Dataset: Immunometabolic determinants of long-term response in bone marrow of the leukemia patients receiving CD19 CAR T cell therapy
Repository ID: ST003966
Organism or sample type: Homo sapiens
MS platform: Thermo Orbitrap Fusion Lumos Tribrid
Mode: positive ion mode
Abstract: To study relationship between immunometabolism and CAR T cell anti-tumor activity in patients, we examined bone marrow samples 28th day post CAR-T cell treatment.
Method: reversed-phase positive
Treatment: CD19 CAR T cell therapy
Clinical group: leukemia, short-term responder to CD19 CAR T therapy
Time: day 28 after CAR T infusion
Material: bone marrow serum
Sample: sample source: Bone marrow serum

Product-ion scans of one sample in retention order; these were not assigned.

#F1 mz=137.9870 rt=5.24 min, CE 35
| m/z | rel. int. |
|---|---|
| 55.934 | 6 |
| 78.949 | 94 |
| 81.070 | 5 |
| 96.960 | 17 |
| 114.970 | 100 |
| 137.986 | 14 |

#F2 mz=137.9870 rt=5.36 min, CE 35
| m/z | rel. int. |
|---|---|
| 55.934 | 8 |
| 78.949 | 100 |
| 96.960 | 23 |
| 114.970 | 51 |
| 137.986 | 11 |

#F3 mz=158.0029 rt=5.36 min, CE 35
| m/z | rel. int. |
|---|---|
| 60.986 | 20 |
| 63.002 | 4 |
| 78.997 | 98 |
| 80.945 | 5 |
| 97.007 | 100 |
| 106.992 | 52 |
| 116.966 | 5 |
| 125.002 | 25 |

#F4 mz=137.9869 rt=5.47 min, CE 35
| m/z | rel. int. |
|---|---|
| 55.934 | 12 |
| 78.949 | 92 |
| 81.070 | 6 |
| 96.960 | 18 |
| 114.970 | 100 |
| 137.986 | 16 |

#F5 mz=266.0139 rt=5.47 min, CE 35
| m/z | rel. int. |
|---|---|
| 58.065 | 65 |
| 69.033 | 61 |
| 84.081 | 39 |
| 116.965 | 76 |
| 126.164 | 38 |
| 140.070 | 100 |
| 176.802 | 38 |
| 196.903 | 67 |
| 203.806 | 44 |
| 224.899 | 40 |

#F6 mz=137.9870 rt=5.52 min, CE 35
| m/z | rel. int. |
|---|---|
| 55.934 | 16 |
| 78.949 | 100 |
| 81.069 | 5 |
| 96.960 | 25 |
| 114.970 | 65 |
| 137.986 | 12 |

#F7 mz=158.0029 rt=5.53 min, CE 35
| m/z | rel. int. |
|---|---|
| 60.986 | 11 |
| 70.065 | 34 |
| 78.997 | 46 |
| 97.007 | 100 |
| 106.992 | 21 |
| 112.075 | 4 |
| 116.966 | 5 |
| 125.002 | 25 |

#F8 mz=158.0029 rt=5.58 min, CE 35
| m/z | rel. int. |
|---|---|
| 60.986 | 20 |
| 63.002 | 4 |
| 70.065 | 28 |
| 75.935 | 4 |
| 78.997 | 100 |
| 80.945 | 6 |
| 97.007 | 89 |
| 106.992 | 51 |
| 116.966 | 4 |
| 125.002 | 20 |

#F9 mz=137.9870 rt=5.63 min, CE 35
| m/z | rel. int. |
|---|---|
| 55.934 | 21 |
| 78.949 | 100 |
| 81.070 | 5 |
| 96.960 | 24 |
| 114.970 | 62 |
| 137.986 | 11 |

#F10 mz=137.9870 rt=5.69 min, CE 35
| m/z | rel. int. |
|---|---|
| 55.934 | 19 |
| 78.949 | 100 |
| 81.070 | 6 |
| 96.960 | 22 |
| 114.970 | 64 |
| 137.986 | 12 |

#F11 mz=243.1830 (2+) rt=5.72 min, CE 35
| m/z | rel. int. |
|---|---|
| 62.060 | 11 |
| 81.070 | 15 |
| 84.081 | 8 |
| 102.091 | 100 |
| 103.094 | 4 |
| 123.117 | 29 |
| 128.107 | 4 |
| 243.183 | 53 |
| 302.196 | 18 |

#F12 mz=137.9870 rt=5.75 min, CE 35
| m/z | rel. int. |
|---|---|
| 55.934 | 22 |
| 78.949 | 100 |
| 81.070 | 7 |
| 95.085 | 5 |
| 96.960 | 25 |
| 114.970 | 73 |
| 137.986 | 15 |

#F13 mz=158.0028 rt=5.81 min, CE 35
| m/z | rel. int. |
|---|---|
| 60.986 | 24 |
| 75.935 | 6 |
| 78.997 | 100 |
| 80.945 | 6 |
| 97.007 | 87 |
| 106.992 | 56 |
| 116.966 | 4 |
| 125.002 | 24 |

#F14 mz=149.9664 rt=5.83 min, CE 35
| m/z | rel. int. |
|---|---|
| 42.034 | 98 |
| 45.033 | 46 |
| 60.986 | 66 |
| 78.997 | 76 |
| 80.992 | 46 |
| 97.007 | 36 |
| 99.003 | 82 |
| 104.008 | 31 |
| 122.019 | 100 |
| 132.081 | 33 |

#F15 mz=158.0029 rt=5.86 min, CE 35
| m/z | rel. int. |
|---|---|
| 60.986 | 20 |
| 75.935 | 6 |
| 78.997 | 100 |
| 80.945 | 5 |
| 97.007 | 85 |
| 106.992 | 46 |
| 116.966 | 4 |
| 125.002 | 20 |

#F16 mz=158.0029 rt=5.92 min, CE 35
| m/z | rel. int. |
|---|---|
| 60.986 | 20 |
| 75.935 | 6 |
| 78.997 | 100 |
| 80.945 | 6 |
| 97.007 | 83 |
| 106.992 | 46 |
| 116.966 | 4 |
| 125.002 | 19 |

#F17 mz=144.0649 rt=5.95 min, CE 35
| m/z | rel. int. |
|---|---|
| 56.965 | 16 |
| 71.016 | 5 |
| 82.942 | 4 |
| 84.959 | 17 |
| 99.030 | 7 |
| 126.054 | 100 |
| 126.091 | 4 |
| 127.062 | 36 |
| 132.049 | 8 |
| 144.064 | 58 |

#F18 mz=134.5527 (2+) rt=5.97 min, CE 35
| m/z | rel. int. |
|---|---|
| 45.033 | 52 |
| 56.965 | 62 |
| 79.054 | 32 |
| 91.054 | 24 |
| 93.070 | 21 |
| 107.085 | 24 |
| 123.044 | 100 |
| 126.091 | 49 |
| 132.049 | 65 |
| 178.286 | 38 |

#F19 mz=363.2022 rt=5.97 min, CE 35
| m/z | rel. int. |
|---|---|
| 193.094 | 100 |

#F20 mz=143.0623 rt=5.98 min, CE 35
| m/z | rel. int. |
|---|---|
| 56.965 | 5 |
| 71.016 | 9 |
| 78.997 | 6 |
| 97.007 | 6 |
| 98.027 | 11 |
| 99.035 | 6 |
| 120.023 | 5 |
| 125.051 | 100 |
| 126.058 | 37 |
| 143.061 | 47 |

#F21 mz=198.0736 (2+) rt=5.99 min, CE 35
| m/z | rel. int. |
|---|---|
| 69.033 | 12 |
| 98.096 | 6 |
| 126.091 | 100 |
| 127.094 | 7 |
| 157.989 | 38 |
| 176.000 | 6 |
| 182.026 | 13 |
| 198.072 | 58 |
| 200.036 | 24 |
| 243.042 | 9 |

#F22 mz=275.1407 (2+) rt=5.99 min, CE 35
| m/z | rel. int. |
|---|---|
| 126.091 | 22 |
| 176.581 | 4 |
| 190.086 | 97 |
| 190.588 | 12 |
| 199.091 | 100 |
| 199.593 | 12 |
| 210.599 | 5 |
| 227.070 | 14 |
| 245.081 | 5 |

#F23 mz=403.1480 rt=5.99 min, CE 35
| m/z | rel. int. |
|---|---|
| 126.091 | 47 |
| 184.008 | 8 |
| 206.029 | 10 |
| 224.039 | 18 |
| 233.039 | 5 |
| 233.087 | 8 |
| 251.050 | 100 |
| 269.061 | 4 |
| 403.145 | 8 |

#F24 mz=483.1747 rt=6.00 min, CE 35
| m/z | rel. int. |
|---|---|
| 123.066 | 9 |
| 259.082 | 5 |
| 275.113 | 7 |
| 277.093 | 15 |
| 292.116 | 9 |
| 307.140 | 100 |
| 483.171 | 8 |

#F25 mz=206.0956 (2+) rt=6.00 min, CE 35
| m/z | rel. int. |
|---|---|
| 69.033 | 10 |
| 80.945 | 10 |
| 126.091 | 100 |
| 129.054 | 10 |
| 141.978 | 44 |
| 164.050 | 15 |
| 164.994 | 9 |
| 188.086 | 27 |
| 192.097 | 48 |
| 231.092 | 44 |

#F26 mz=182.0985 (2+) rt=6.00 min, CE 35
| m/z | rel. int. |
|---|---|
| 80.945 | 20 |
| 98.955 | 20 |
| 113.963 | 39 |
| 116.966 | 60 |
| 126.091 | 37 |
| 130.981 | 100 |
| 139.982 | 24 |
| 140.966 | 32 |
| 158.976 | 45 |
| 182.097 | 52 |

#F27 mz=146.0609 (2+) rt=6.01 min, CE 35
| m/z | rel. int. |
|---|---|
| 56.965 | 43 |
| 91.054 | 7 |
| 114.038 | 23 |
| 118.065 | 21 |
| 123.044 | 100 |
| 123.545 | 7 |
| 126.091 | 50 |
| 132.049 | 80 |
| 132.551 | 7 |
| 146.060 | 15 |

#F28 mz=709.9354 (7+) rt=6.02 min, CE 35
| m/z | rel. int. |
|---|---|
| 129.102 | 15 |
| 661.345 | 7 |
| 661.546 | 7 |
| 709.934 | 100 |
| 810.583 | 12 |
| 810.749 | 9 |
| 810.915 | 9 |
| 811.083 | 8 |
| 830.904 | 8 |
| 831.405 | 9 |

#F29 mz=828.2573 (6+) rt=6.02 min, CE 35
| m/z | rel. int. |
|---|---|
| 129.102 | 13 |
| 226.118 | 3 |
| 825.089 | 2 |
| 825.254 | 2 |
| 825.423 | 2 |
| 826.430 | 2 |
| 828.256 | 100 |
| 830.904 | 3 |
| 831.408 | 3 |
| 936.474 | 2 |

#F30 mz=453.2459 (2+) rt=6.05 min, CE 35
| m/z | rel. int. |
|---|---|
| 86.096 | 31 |
| 120.081 | 100 |
| 175.119 | 10 |
| 233.165 | 60 |
| 261.159 | 28 |
| 445.251 | 23 |
| 453.245 | 17 |
| 574.293 | 12 |
| 645.330 | 38 |
| 646.333 | 13 |

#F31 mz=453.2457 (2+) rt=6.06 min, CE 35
| m/z | rel. int. |
|---|---|
| 86.096 | 39 |
| 120.080 | 100 |
| 121.084 | 28 |
| 233.165 | 51 |
| 234.168 | 25 |
| 261.159 | 27 |
| 445.250 | 16 |
| 446.253 | 15 |
| 645.330 | 15 |
| 646.333 | 40 |

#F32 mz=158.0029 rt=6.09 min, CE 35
| m/z | rel. int. |
|---|---|
| 60.986 | 9 |
| 75.935 | 5 |
| 78.997 | 48 |
| 97.007 | 100 |
| 106.992 | 23 |
| 116.966 | 5 |
| 125.002 | 30 |

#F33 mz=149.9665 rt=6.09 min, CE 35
| m/z | rel. int. |
|---|---|
| 42.034 | 65 |
| 45.033 | 52 |
| 60.986 | 63 |
| 67.935 | 92 |
| 78.997 | 57 |
| 97.007 | 97 |
| 99.003 | 68 |
| 108.080 | 67 |
| 122.019 | 100 |
| 132.080 | 55 |

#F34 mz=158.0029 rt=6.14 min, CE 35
| m/z | rel. int. |
|---|---|
| 60.986 | 8 |
| 75.935 | 4 |
| 78.997 | 43 |
| 80.945 | 4 |
| 97.007 | 100 |
| 106.992 | 23 |
| 125.002 | 27 |

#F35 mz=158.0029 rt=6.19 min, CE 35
| m/z | rel. int. |
|---|---|
| 60.986 | 22 |
| 63.002 | 5 |
| 75.935 | 8 |
| 78.997 | 100 |
| 80.945 | 6 |
| 97.007 | 85 |
| 106.992 | 52 |
| 125.002 | 24 |

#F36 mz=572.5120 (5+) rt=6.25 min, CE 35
| m/z | rel. int. |
|---|---|
| 173.128 | 35 |
| 201.123 | 22 |
| 509.267 | 26 |
| 509.601 | 22 |
| 607.664 | 30 |
| 607.998 | 37 |
| 608.332 | 23 |
| 763.397 | 100 |
| 763.898 | 91 |
| 764.398 | 45 |

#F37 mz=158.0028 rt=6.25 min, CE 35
| m/z | rel. int. |
|---|---|
| 60.986 | 20 |
| 63.002 | 4 |
| 75.935 | 9 |
| 78.997 | 100 |
| 80.945 | 4 |
| 95.085 | 4 |
| 97.007 | 89 |
| 106.992 | 47 |
| 125.002 | 24 |

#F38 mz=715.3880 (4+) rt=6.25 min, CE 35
| m/z | rel. int. |
|---|---|
| 173.128 | 52 |
| 607.998 | 41 |
| 763.396 | 100 |
| 763.897 | 95 |
| 764.398 | 44 |
| 910.990 | 68 |
| 911.492 | 84 |
| 911.992 | 44 |
| 939.501 | 49 |
| 940.002 | 52 |

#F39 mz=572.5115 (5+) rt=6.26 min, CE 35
| m/z | rel. int. |
|---|---|
| 169.133 | 25 |
| 173.128 | 39 |
| 201.123 | 25 |
| 509.601 | 28 |
| 607.997 | 41 |
| 608.331 | 30 |
| 763.396 | 72 |
| 763.897 | 100 |
| 764.398 | 67 |
| 764.897 | 27 |

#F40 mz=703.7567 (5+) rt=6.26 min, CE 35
| m/z | rel. int. |
|---|---|
| 204.086 | 45 |
| 274.092 | 100 |
| 292.103 | 32 |
| 763.397 | 43 |
| 763.898 | 43 |
| 910.991 | 34 |
| 911.493 | 40 |
| 953.847 | 66 |
| 954.181 | 54 |
| 954.515 | 35 |

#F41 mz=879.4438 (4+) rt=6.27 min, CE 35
| m/z | rel. int. |
|---|---|
| 274.092 | 90 |
| 953.512 | 45 |
| 953.847 | 56 |
| 954.181 | 61 |
| 1021.205 | 66 |
| 1021.539 | 69 |
| 1021.874 | 100 |
| 1022.208 | 43 |
| 1075.891 | 36 |
| 1216.643 | 33 |

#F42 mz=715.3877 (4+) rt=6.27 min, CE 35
| m/z | rel. int. |
|---|---|
| 173.128 | 54 |
| 607.664 | 44 |
| 607.998 | 43 |
| 763.397 | 100 |
| 763.898 | 83 |
| 910.991 | 76 |
| 911.493 | 83 |
| 911.994 | 46 |
| 939.502 | 57 |
| 940.004 | 52 |

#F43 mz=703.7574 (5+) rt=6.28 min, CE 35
| m/z | rel. int. |
|---|---|
| 173.128 | 36 |
| 204.086 | 54 |
| 274.092 | 100 |
| 763.398 | 55 |
| 763.899 | 39 |
| 910.993 | 33 |
| 911.495 | 40 |
| 953.515 | 35 |
| 953.849 | 52 |
| 954.183 | 66 |

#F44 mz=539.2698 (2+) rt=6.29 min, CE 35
| m/z | rel. int. |
|---|---|
| 86.096 | 11 |
| 120.081 | 100 |
| 175.119 | 10 |
| 320.124 | 25 |
| 433.207 | 10 |
| 445.251 | 31 |
| 539.269 | 10 |
| 574.293 | 31 |
| 645.330 | 60 |
| 646.333 | 14 |

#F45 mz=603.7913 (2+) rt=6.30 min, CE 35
| m/z | rel. int. |
|---|---|
| 120.081 | 65 |
| 175.119 | 16 |
| 284.087 | 22 |
| 403.161 | 15 |
| 445.251 | 43 |
| 574.293 | 40 |
| 603.790 | 59 |
| 645.330 | 100 |
| 646.333 | 25 |
| 758.413 | 31 |

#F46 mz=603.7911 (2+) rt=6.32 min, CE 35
| m/z | rel. int. |
|---|---|
| 120.081 | 100 |
| 175.119 | 24 |
| 284.087 | 31 |
| 445.251 | 54 |
| 446.254 | 32 |
| 574.293 | 42 |
| 575.296 | 40 |
| 645.330 | 90 |
| 646.333 | 100 |
| 759.416 | 36 |

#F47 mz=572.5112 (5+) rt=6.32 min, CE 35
| m/z | rel. int. |
|---|---|
| 173.128 | 36 |
| 201.123 | 25 |
| 509.266 | 25 |
| 509.600 | 25 |
| 607.663 | 33 |
| 607.998 | 32 |
| 763.397 | 100 |
| 763.898 | 89 |
| 764.398 | 42 |
| 813.431 | 26 |

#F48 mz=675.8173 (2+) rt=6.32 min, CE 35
| m/z | rel. int. |
|---|---|
| 102.055 | 10 |
| 120.081 | 13 |
| 175.119 | 10 |
| 445.251 | 20 |
| 574.293 | 18 |
| 645.330 | 42 |
| 646.333 | 10 |
| 675.817 | 100 |
| 758.414 | 27 |
| 905.482 | 13 |

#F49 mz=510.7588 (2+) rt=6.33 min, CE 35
| m/z | rel. int. |
|---|---|
| 86.096 | 33 |
| 120.081 | 21 |
| 235.108 | 100 |
| 263.102 | 50 |
| 376.186 | 23 |
| 445.251 | 36 |
| 574.293 | 35 |
| 645.330 | 55 |
| 646.333 | 15 |
| 758.414 | 17 |

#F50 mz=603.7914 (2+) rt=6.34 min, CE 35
| m/z | rel. int. |
|---|---|
| 120.080 | 45 |
| 178.288 | 100 |
| 432.160 | 15 |
| 445.250 | 15 |
| 446.253 | 20 |
| 605.293 | 15 |
| 645.332 | 28 |
| 646.333 | 46 |
| 647.336 | 30 |
| 760.419 | 15 |

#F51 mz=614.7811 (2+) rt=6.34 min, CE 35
| m/z | rel. int. |
|---|---|
| 120.080 | 5 |
| 175.118 | 7 |
| 178.287 | 2 |
| 464.234 | 4 |
| 464.737 | 3 |
| 550.258 | 4 |
| 550.761 | 3 |
| 605.773 | 7 |
| 606.276 | 5 |
| 614.781 | 100 |

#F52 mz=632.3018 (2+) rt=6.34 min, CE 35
| m/z | rel. int. |
|---|---|
| 120.080 | 28 |
| 141.065 | 14 |
| 159.076 | 19 |
| 187.071 | 19 |
| 445.251 | 31 |
| 574.293 | 25 |
| 632.301 | 100 |
| 645.330 | 71 |
| 646.333 | 19 |
| 758.414 | 34 |

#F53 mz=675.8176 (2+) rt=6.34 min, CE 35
| m/z | rel. int. |
|---|---|
| 120.080 | 53 |
| 175.118 | 34 |
| 178.289 | 39 |
| 445.251 | 64 |
| 645.330 | 96 |
| 646.333 | 100 |
| 677.321 | 64 |
| 758.415 | 44 |
| 759.417 | 61 |
| 906.485 | 39 |

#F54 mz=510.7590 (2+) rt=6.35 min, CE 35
| m/z | rel. int. |
|---|---|
| 86.096 | 39 |
| 120.081 | 26 |
| 235.108 | 100 |
| 236.111 | 39 |
| 263.102 | 48 |
| 445.251 | 28 |
| 574.293 | 23 |
| 575.296 | 27 |
| 645.330 | 31 |
| 646.333 | 46 |

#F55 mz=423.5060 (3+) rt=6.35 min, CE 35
| m/z | rel. int. |
|---|---|
| 120.080 | 49 |
| 149.606 | 29 |
| 149.616 | 37 |
| 149.626 | 24 |
| 175.118 | 22 |
| 336.121 | 24 |
| 405.493 | 20 |
| 411.497 | 100 |
| 411.832 | 42 |
| 445.250 | 29 |

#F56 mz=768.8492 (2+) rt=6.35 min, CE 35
| m/z | rel. int. |
|---|---|
| 187.071 | 9 |
| 445.251 | 15 |
| 574.293 | 11 |
| 645.331 | 21 |
| 675.817 | 7 |
| 758.414 | 13 |
| 759.844 | 8 |
| 768.849 | 100 |
| 905.482 | 12 |
| 1077.530 | 13 |

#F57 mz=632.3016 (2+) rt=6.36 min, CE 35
| m/z | rel. int. |
|---|---|
| 120.080 | 33 |
| 149.597 | 44 |
| 149.605 | 68 |
| 149.614 | 100 |
| 149.622 | 68 |
| 149.630 | 50 |
| 633.805 | 32 |
| 645.328 | 64 |
| 646.331 | 52 |
| 759.415 | 35 |

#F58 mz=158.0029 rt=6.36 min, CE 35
| m/z | rel. int. |
|---|---|
| 56.964 | 5 |
| 60.986 | 22 |
| 63.002 | 4 |
| 75.935 | 6 |
| 78.997 | 100 |
| 80.945 | 6 |
| 95.085 | 8 |
| 97.007 | 90 |
| 106.991 | 50 |
| 125.002 | 21 |

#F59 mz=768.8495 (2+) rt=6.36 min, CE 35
| m/z | rel. int. |
|---|---|
| 187.071 | 70 |
| 445.250 | 90 |
| 645.330 | 100 |
| 646.333 | 82 |
| 758.413 | 65 |
| 759.418 | 66 |
| 760.344 | 61 |
| 770.352 | 89 |
| 906.483 | 74 |
| 1078.532 | 86 |

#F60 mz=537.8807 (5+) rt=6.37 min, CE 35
| m/z | rel. int. |
|---|---|
| 136.075 | 100 |
| 149.617 | 36 |
| 232.140 | 53 |
| 347.166 | 92 |
| 460.250 | 54 |
| 688.357 | 41 |
| 688.693 | 41 |
| 689.027 | 38 |
| 742.712 | 37 |
| 743.046 | 39 |

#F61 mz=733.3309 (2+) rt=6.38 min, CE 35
| m/z | rel. int. |
|---|---|
| 185.056 | 19 |
| 187.071 | 17 |
| 242.077 | 18 |
| 445.252 | 32 |
| 574.294 | 25 |
| 645.331 | 55 |
| 733.331 | 100 |
| 758.415 | 33 |
| 905.482 | 23 |
| 1077.530 | 23 |

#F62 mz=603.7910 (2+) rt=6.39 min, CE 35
| m/z | rel. int. |
|---|---|
| 120.080 | 60 |
| 235.107 | 20 |
| 403.160 | 18 |
| 431.155 | 26 |
| 445.251 | 45 |
| 574.293 | 46 |
| 603.790 | 61 |
| 645.330 | 100 |
| 646.333 | 22 |
| 758.414 | 35 |

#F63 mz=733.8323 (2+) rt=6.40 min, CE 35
| m/z | rel. int. |
|---|---|
| 185.056 | 14 |
| 445.251 | 21 |
| 574.294 | 14 |
| 645.331 | 29 |
| 646.333 | 26 |
| 733.832 | 100 |
| 758.414 | 15 |
| 759.417 | 18 |
| 906.485 | 16 |
| 1078.532 | 18 |

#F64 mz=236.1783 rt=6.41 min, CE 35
| m/z | rel. int. |
|---|---|
| 58.065 | 5 |
| 86.096 | 100 |
| 87.099 | 54 |

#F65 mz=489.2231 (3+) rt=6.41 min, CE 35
| m/z | rel. int. |
|---|---|
| 120.080 | 34 |
| 175.119 | 22 |
| 388.230 | 22 |
| 445.251 | 100 |
| 446.253 | 21 |
| 574.293 | 65 |
| 645.330 | 72 |
| 646.333 | 22 |
| 708.245 | 34 |
| 821.329 | 21 |

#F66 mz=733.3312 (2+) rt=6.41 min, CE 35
| m/z | rel. int. |
|---|---|
| 178.287 | 68 |
| 185.055 | 45 |
| 445.251 | 65 |
| 645.330 | 83 |
| 646.333 | 76 |
| 647.336 | 37 |
| 734.834 | 100 |
| 759.416 | 52 |
| 906.485 | 45 |
| 1079.534 | 48 |

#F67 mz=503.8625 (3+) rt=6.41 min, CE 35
| m/z | rel. int. |
|---|---|
| 175.118 | 23 |
| 178.289 | 28 |
| 388.230 | 24 |
| 445.251 | 100 |
| 446.254 | 24 |
| 556.284 | 23 |
| 574.293 | 47 |
| 645.331 | 32 |
| 752.163 | 20 |
| 865.247 | 19 |

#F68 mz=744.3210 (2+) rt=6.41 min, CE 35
| m/z | rel. int. |
|---|---|
| 175.118 | 4 |
| 396.147 | 1 |
| 445.251 | 2 |
| 583.159 | 2 |
| 686.807 | 10 |
| 687.308 | 6 |
| 735.313 | 2 |
| 735.812 | 2 |
| 744.320 | 100 |
| 905.482 | 2 |

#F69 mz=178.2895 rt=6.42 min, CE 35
| m/z | rel. int. |
|---|---|
| 43.018 | 53 |
| 45.033 | 38 |
| 55.934 | 100 |
| 63.942 | 81 |
| 68.942 | 40 |
| 73.028 | 61 |
| 80.945 | 47 |
| 84.959 | 47 |
| 91.054 | 95 |
| 96.960 | 35 |

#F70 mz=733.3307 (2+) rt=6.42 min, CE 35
| m/z | rel. int. |
|---|---|
| 178.289 | 100 |
| 408.623 | 17 |
| 494.126 | 18 |
| 645.331 | 22 |
| 646.332 | 21 |
| 658.386 | 17 |
| 697.577 | 19 |
| 734.835 | 71 |
| 902.893 | 18 |
| 1132.109 | 20 |

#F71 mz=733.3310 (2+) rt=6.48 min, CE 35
| m/z | rel. int. |
|---|---|
| 120.080 | 11 |
| 185.055 | 10 |
| 242.077 | 12 |
| 445.251 | 24 |
| 574.293 | 16 |
| 645.330 | 38 |
| 733.330 | 100 |
| 758.414 | 23 |
| 905.482 | 17 |
| 1077.529 | 15 |

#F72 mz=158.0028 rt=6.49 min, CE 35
| m/z | rel. int. |
|---|---|
| 60.986 | 20 |
| 63.002 | 5 |
| 75.935 | 8 |
| 78.997 | 100 |
| 93.946 | 4 |
| 97.007 | 83 |
| 106.992 | 44 |
| 125.002 | 18 |

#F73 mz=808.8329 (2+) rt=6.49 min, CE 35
| m/z | rel. int. |
|---|---|
| 175.119 | 6 |
| 256.093 | 8 |
| 445.252 | 14 |
| 574.294 | 10 |
| 645.331 | 20 |
| 758.415 | 12 |
| 759.844 | 17 |
| 808.832 | 100 |
| 905.482 | 12 |
| 1077.531 | 14 |

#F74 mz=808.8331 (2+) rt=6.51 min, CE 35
| m/z | rel. int. |
|---|---|
| 256.093 | 43 |
| 445.251 | 70 |
| 574.294 | 39 |
| 645.331 | 75 |
| 646.333 | 61 |
| 759.417 | 39 |
| 760.345 | 100 |
| 760.846 | 49 |
| 906.485 | 51 |
| 1078.532 | 64 |

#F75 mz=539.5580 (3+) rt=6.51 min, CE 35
| m/z | rel. int. |
|---|---|
| 120.081 | 38 |
| 175.119 | 21 |
| 388.230 | 20 |
| 445.251 | 100 |
| 574.293 | 70 |
| 575.296 | 19 |
| 645.330 | 84 |
| 646.333 | 22 |
| 761.272 | 53 |
| 859.248 | 23 |

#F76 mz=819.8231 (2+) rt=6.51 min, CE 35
| m/z | rel. int. |
|---|---|
| 175.118 | 4 |
| 445.250 | 2 |
| 636.185 | 3 |
| 643.291 | 3 |
| 677.801 | 5 |
| 761.827 | 4 |
| 770.833 | 52 |
| 771.335 | 17 |
| 819.821 | 100 |
| 905.482 | 3 |

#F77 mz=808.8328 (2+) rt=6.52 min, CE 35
| m/z | rel. int. |
|---|---|
| 445.251 | 25 |
| 645.330 | 27 |
| 646.333 | 33 |
| 759.417 | 19 |
| 760.846 | 47 |
| 800.829 | 17 |
| 810.336 | 100 |
| 906.485 | 19 |
| 1078.533 | 18 |
| 1079.536 | 30 |

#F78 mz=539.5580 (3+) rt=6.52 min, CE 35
| m/z | rel. int. |
|---|---|
| 120.080 | 39 |
| 388.230 | 23 |
| 445.251 | 100 |
| 446.253 | 31 |
| 574.293 | 70 |
| 575.296 | 26 |
| 645.330 | 80 |
| 646.333 | 39 |
| 761.273 | 46 |
| 762.275 | 24 |

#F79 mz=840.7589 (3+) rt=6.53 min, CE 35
| m/z | rel. int. |
|---|---|
| 157.133 | 68 |
| 313.186 | 84 |
| 779.384 | 60 |
| 779.718 | 91 |
| 840.759 | 100 |
| 997.478 | 60 |
| 997.980 | 74 |
| 1048.001 | 80 |
| 1048.503 | 88 |
| 1105.044 | 80 |

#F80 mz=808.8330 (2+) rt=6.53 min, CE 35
| m/z | rel. int. |
|---|---|
| 149.589 | 13 |
| 149.598 | 23 |
| 149.607 | 40 |
| 149.618 | 45 |
| 149.627 | 31 |
| 149.637 | 17 |
| 178.286 | 12 |
| 761.344 | 12 |
| 810.335 | 100 |
| 810.836 | 31 |

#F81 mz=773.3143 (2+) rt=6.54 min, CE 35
| m/z | rel. int. |
|---|---|
| 242.077 | 18 |
| 445.252 | 31 |
| 574.294 | 23 |
| 645.331 | 48 |
| 724.326 | 96 |
| 724.827 | 42 |
| 758.415 | 30 |
| 773.314 | 100 |
| 905.482 | 25 |
| 1077.530 | 19 |

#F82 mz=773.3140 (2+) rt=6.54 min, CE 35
| m/z | rel. int. |
|---|---|
| 445.251 | 27 |
| 574.293 | 16 |
| 645.330 | 32 |
| 646.333 | 24 |
| 724.827 | 100 |
| 725.328 | 43 |
| 758.414 | 17 |
| 759.417 | 18 |
| 906.485 | 17 |
| 1078.532 | 18 |

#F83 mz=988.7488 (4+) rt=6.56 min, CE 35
| m/z | rel. int. |
|---|---|
| 843.732 | 3 |
| 881.741 | 11 |
| 882.075 | 17 |
| 882.409 | 11 |
| 882.744 | 5 |
| 897.513 | 4 |
| 919.770 | 4 |
| 988.748 | 100 |
| 1194.680 | 9 |
| 1195.683 | 5 |

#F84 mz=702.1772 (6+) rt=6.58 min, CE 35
| m/z | rel. int. |
|---|---|
| 120.081 | 29 |
| 221.128 | 100 |
| 232.140 | 48 |
| 249.123 | 21 |
| 702.178 | 67 |
| 792.988 | 48 |
| 793.189 | 66 |
| 793.389 | 57 |
| 793.590 | 51 |
| 908.704 | 28 |

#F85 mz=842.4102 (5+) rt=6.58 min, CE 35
| m/z | rel. int. |
|---|---|
| 120.081 | 24 |
| 221.129 | 96 |
| 232.140 | 42 |
| 842.413 | 100 |
| 955.223 | 22 |
| 990.735 | 28 |
| 990.986 | 70 |
| 991.236 | 100 |
| 991.487 | 59 |
| 991.738 | 26 |

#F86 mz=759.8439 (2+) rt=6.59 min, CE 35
| m/z | rel. int. |
|---|---|
| 187.071 | 38 |
| 238.082 | 47 |
| 295.103 | 47 |
| 442.156 | 27 |
| 445.251 | 60 |
| 574.294 | 50 |
| 614.205 | 29 |
| 645.331 | 100 |
| 905.483 | 38 |
| 1077.532 | 39 |

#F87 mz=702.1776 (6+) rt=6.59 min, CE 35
| m/z | rel. int. |
|---|---|
| 221.128 | 100 |
| 232.140 | 47 |
| 249.123 | 29 |
| 702.176 | 83 |
| 792.786 | 29 |
| 792.988 | 50 |
| 793.188 | 88 |
| 793.388 | 62 |
| 793.589 | 34 |
| 908.703 | 31 |

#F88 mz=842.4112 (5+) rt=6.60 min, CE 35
| m/z | rel. int. |
|---|---|
| 120.081 | 11 |
| 178.290 | 24 |
| 221.129 | 43 |
| 232.140 | 19 |
| 842.411 | 100 |
| 954.971 | 12 |
| 990.731 | 19 |
| 990.982 | 51 |
| 991.233 | 24 |
| 991.736 | 8 |

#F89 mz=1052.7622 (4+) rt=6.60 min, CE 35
| m/z | rel. int. |
|---|---|
| 120.081 | 15 |
| 149.610 | 14 |
| 221.129 | 64 |
| 232.140 | 40 |
| 1052.763 | 100 |
| 1302.304 | 13 |
| 1320.976 | 36 |
| 1321.310 | 37 |
| 1321.643 | 26 |
| 1321.977 | 16 |

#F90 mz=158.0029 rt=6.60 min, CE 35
| m/z | rel. int. |
|---|---|
| 56.965 | 5 |
| 60.986 | 24 |
| 75.935 | 12 |
| 78.997 | 100 |
| 80.945 | 5 |
| 97.007 | 91 |
| 106.992 | 50 |
| 125.002 | 23 |

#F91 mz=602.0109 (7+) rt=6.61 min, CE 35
| m/z | rel. int. |
|---|---|
| 120.080 | 34 |
| 136.075 | 94 |
| 221.128 | 100 |
| 232.140 | 64 |
| 249.123 | 28 |
| 347.167 | 82 |
| 460.251 | 51 |
| 602.008 | 50 |
| 661.323 | 33 |
| 750.762 | 30 |

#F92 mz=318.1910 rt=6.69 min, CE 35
| m/z | rel. int. |
|---|---|
| 149.584 | 22 |
| 149.592 | 32 |
| 149.601 | 63 |
| 149.612 | 100 |
| 149.622 | 83 |
| 149.631 | 45 |
| 149.640 | 24 |
| 149.649 | 19 |
| 149.667 | 17 |
| 178.288 | 31 |

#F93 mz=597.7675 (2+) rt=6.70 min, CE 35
| m/z | rel. int. |
|---|---|
| 118.086 | 39 |
| 129.102 | 23 |
| 149.596 | 44 |
| 149.606 | 77 |
| 149.616 | 100 |
| 149.626 | 60 |
| 149.635 | 35 |
| 175.107 | 41 |
| 178.288 | 25 |
| 489.230 | 52 |

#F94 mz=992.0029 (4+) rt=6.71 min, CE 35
| m/z | rel. int. |
|---|---|
| 843.732 | 3 |
| 881.741 | 11 |
| 882.075 | 15 |
| 882.409 | 11 |
| 882.743 | 5 |
| 911.529 | 3 |
| 919.769 | 4 |
| 992.002 | 100 |
| 1208.696 | 8 |
| 1209.699 | 5 |

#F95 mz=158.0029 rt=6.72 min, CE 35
| m/z | rel. int. |
|---|---|
| 43.018 | 5 |
| 56.965 | 5 |
| 60.986 | 23 |
| 63.002 | 5 |
| 75.935 | 10 |
| 78.997 | 100 |
| 93.946 | 5 |
| 97.007 | 93 |
| 106.992 | 55 |
| 125.002 | 24 |

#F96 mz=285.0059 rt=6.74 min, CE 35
| m/z | rel. int. |
|---|---|
| 98.984 | 10 |
| 117.057 | 100 |
| 122.064 | 8 |
| 135.896 | 9 |
| 143.072 | 50 |
| 145.052 | 14 |
| 158.084 | 8 |
| 189.904 | 11 |
| 225.968 | 30 |
| 267.978 | 21 |

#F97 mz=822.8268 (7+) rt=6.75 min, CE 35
| m/z | rel. int. |
|---|---|
| 120.080 | 9 |
| 136.075 | 9 |
| 232.140 | 10 |
| 820.107 | 10 |
| 820.251 | 12 |
| 820.396 | 8 |
| 822.826 | 100 |
| 945.865 | 8 |
| 995.487 | 10 |
| 995.686 | 9 |

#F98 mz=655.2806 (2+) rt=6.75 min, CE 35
| m/z | rel. int. |
|---|---|
| 118.086 | 73 |
| 120.081 | 41 |
| 129.102 | 48 |
| 175.108 | 100 |
| 187.071 | 29 |
| 289.151 | 61 |
| 418.193 | 47 |
| 489.229 | 90 |
| 602.313 | 29 |
| 821.328 | 36 |

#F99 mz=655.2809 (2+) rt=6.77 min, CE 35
| m/z | rel. int. |
|---|---|
| 118.086 | 60 |
| 120.080 | 27 |
| 129.102 | 40 |
| 175.071 | 26 |
| 175.107 | 100 |
| 178.287 | 25 |
| 289.151 | 59 |
| 418.191 | 39 |
| 489.229 | 70 |
| 822.328 | 26 |

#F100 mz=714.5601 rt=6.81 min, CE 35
| m/z | rel. int. |
|---|---|
| 149.603 | 7 |
| 149.613 | 11 |
| 149.623 | 7 |
| 602.679 | 7 |
| 654.057 | 8 |
| 654.155 | 6 |
| 682.881 | 7 |
| 710.554 | 6 |
| 713.058 | 8 |
| 714.558 | 100 |

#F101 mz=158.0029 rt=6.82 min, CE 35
| m/z | rel. int. |
|---|---|
| 56.965 | 4 |
| 60.986 | 25 |
| 63.002 | 5 |
| 74.937 | 5 |
| 75.935 | 11 |
| 78.997 | 100 |
| 93.946 | 5 |
| 97.007 | 92 |
| 106.992 | 55 |
| 125.002 | 26 |

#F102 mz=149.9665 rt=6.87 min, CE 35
| m/z | rel. int. |
|---|---|
| 42.034 | 59 |
| 45.033 | 72 |
| 67.935 | 64 |
| 78.997 | 42 |
| 79.054 | 43 |
| 91.054 | 64 |
| 93.057 | 100 |
| 95.049 | 45 |
| 99.003 | 61 |
| 122.019 | 66 |

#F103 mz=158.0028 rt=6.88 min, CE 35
| m/z | rel. int. |
|---|---|
| 60.986 | 22 |
| 63.002 | 5 |
| 74.937 | 4 |
| 75.935 | 10 |
| 78.997 | 100 |
| 93.946 | 4 |
| 97.007 | 91 |
| 106.992 | 51 |
| 125.002 | 19 |

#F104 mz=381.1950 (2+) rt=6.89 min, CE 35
| m/z | rel. int. |
|---|---|
| 70.065 | 70 |
| 72.080 | 36 |
| 120.080 | 94 |
| 149.612 | 27 |
| 149.622 | 21 |
| 155.081 | 26 |
| 166.086 | 30 |
| 201.123 | 100 |
| 229.118 | 36 |
| 269.124 | 26 |

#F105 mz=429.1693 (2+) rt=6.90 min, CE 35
| m/z | rel. int. |
|---|---|
| 88.039 | 4 |
| 102.055 | 4 |
| 120.081 | 100 |
| 121.084 | 6 |
| 149.602 | 5 |
| 149.612 | 8 |
| 149.622 | 6 |
| 166.086 | 43 |
| 230.078 | 5 |

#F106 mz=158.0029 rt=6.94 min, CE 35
| m/z | rel. int. |
|---|---|
| 60.986 | 9 |
| 75.935 | 6 |
| 78.997 | 42 |
| 97.007 | 100 |
| 106.992 | 22 |
| 120.023 | 8 |
| 125.002 | 24 |

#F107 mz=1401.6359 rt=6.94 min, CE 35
| m/z | rel. int. |
|---|---|
| 574.270 | 29 |
| 631.783 | 100 |
| 632.285 | 56 |
| 716.837 | 50 |
| 717.338 | 30 |
| 774.353 | 25 |
| 802.860 | 53 |
| 803.361 | 36 |
| 853.383 | 28 |
| 853.885 | 26 |

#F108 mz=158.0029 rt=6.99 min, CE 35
| m/z | rel. int. |
|---|---|
| 60.986 | 8 |
| 75.935 | 5 |
| 78.997 | 44 |
| 97.007 | 100 |
| 106.992 | 28 |
| 120.023 | 10 |
| 125.002 | 27 |

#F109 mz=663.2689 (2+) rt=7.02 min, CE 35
| m/z | rel. int. |
|---|---|
| 106.049 | 5 |
| 120.080 | 100 |
| 121.084 | 9 |
| 149.617 | 5 |
| 240.134 | 5 |
| 253.118 | 20 |
| 497.199 | 6 |
| 740.286 | 10 |
| 741.287 | 4 |
| 926.351 | 6 |

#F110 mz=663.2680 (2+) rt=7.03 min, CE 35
| m/z | rel. int. |
|---|---|
| 106.050 | 6 |
| 120.080 | 100 |
| 121.084 | 18 |
| 178.289 | 7 |
| 240.134 | 5 |
| 253.118 | 16 |
| 254.121 | 5 |
| 497.200 | 4 |
| 740.285 | 5 |
| 741.288 | 8 |

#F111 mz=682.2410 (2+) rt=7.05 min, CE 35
| m/z | rel. int. |
|---|---|
| 120.080 | 24 |
| 178.286 | 5 |
| 482.651 | 4 |
| 542.187 | 4 |
| 615.721 | 4 |
| 616.222 | 3 |
| 638.724 | 5 |
| 673.235 | 3 |
| 673.731 | 4 |
| 682.240 | 100 |

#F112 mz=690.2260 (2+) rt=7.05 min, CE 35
| m/z | rel. int. |
|---|---|
| 120.080 | 100 |
| 121.084 | 9 |
| 149.602 | 6 |
| 149.612 | 8 |
| 149.622 | 6 |
| 253.117 | 9 |
| 549.669 | 5 |
| 637.703 | 7 |
| 690.225 | 30 |
| 1127.330 | 6 |

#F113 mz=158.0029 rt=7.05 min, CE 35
| m/z | rel. int. |
|---|---|
| 60.986 | 9 |
| 75.935 | 6 |
| 78.997 | 42 |
| 97.007 | 100 |
| 106.992 | 26 |
| 120.023 | 10 |
| 125.002 | 28 |

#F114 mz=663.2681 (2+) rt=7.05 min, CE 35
| m/z | rel. int. |
|---|---|
| 120.080 | 100 |
| 121.084 | 24 |
| 178.284 | 61 |
| 178.294 | 35 |
| 240.135 | 10 |
| 253.118 | 14 |
| 280.792 | 8 |
| 399.458 | 11 |
| 428.728 | 8 |
| 906.869 | 8 |

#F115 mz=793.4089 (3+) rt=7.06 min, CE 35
| m/z | rel. int. |
|---|---|
| 213.086 | 33 |
| 514.177 | 31 |
| 716.722 | 39 |
| 717.057 | 57 |
| 717.391 | 30 |
| 763.924 | 55 |
| 764.425 | 44 |
| 933.021 | 79 |
| 933.523 | 100 |
| 934.023 | 33 |

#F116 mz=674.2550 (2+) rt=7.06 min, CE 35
| m/z | rel. int. |
|---|---|
| 120.080 | 100 |
| 149.599 | 19 |
| 149.607 | 28 |
| 149.615 | 37 |
| 149.624 | 28 |
| 149.632 | 14 |
| 253.117 | 20 |
| 674.251 | 86 |
| 1067.405 | 10 |
| 1095.399 | 14 |

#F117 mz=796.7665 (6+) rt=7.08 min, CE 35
| m/z | rel. int. |
|---|---|
| 215.139 | 13 |
| 243.134 | 28 |
| 314.171 | 28 |
| 427.255 | 14 |
| 796.765 | 71 |
| 870.266 | 27 |
| 870.466 | 71 |
| 870.667 | 100 |
| 870.868 | 71 |
| 871.069 | 44 |

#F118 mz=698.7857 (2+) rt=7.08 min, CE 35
| m/z | rel. int. |
|---|---|
| 120.080 | 100 |
| 177.087 | 64 |
| 235.107 | 11 |
| 240.134 | 10 |
| 324.155 | 15 |
| 382.171 | 10 |
| 497.198 | 14 |
| 740.283 | 20 |
| 926.345 | 10 |
| 1073.412 | 11 |
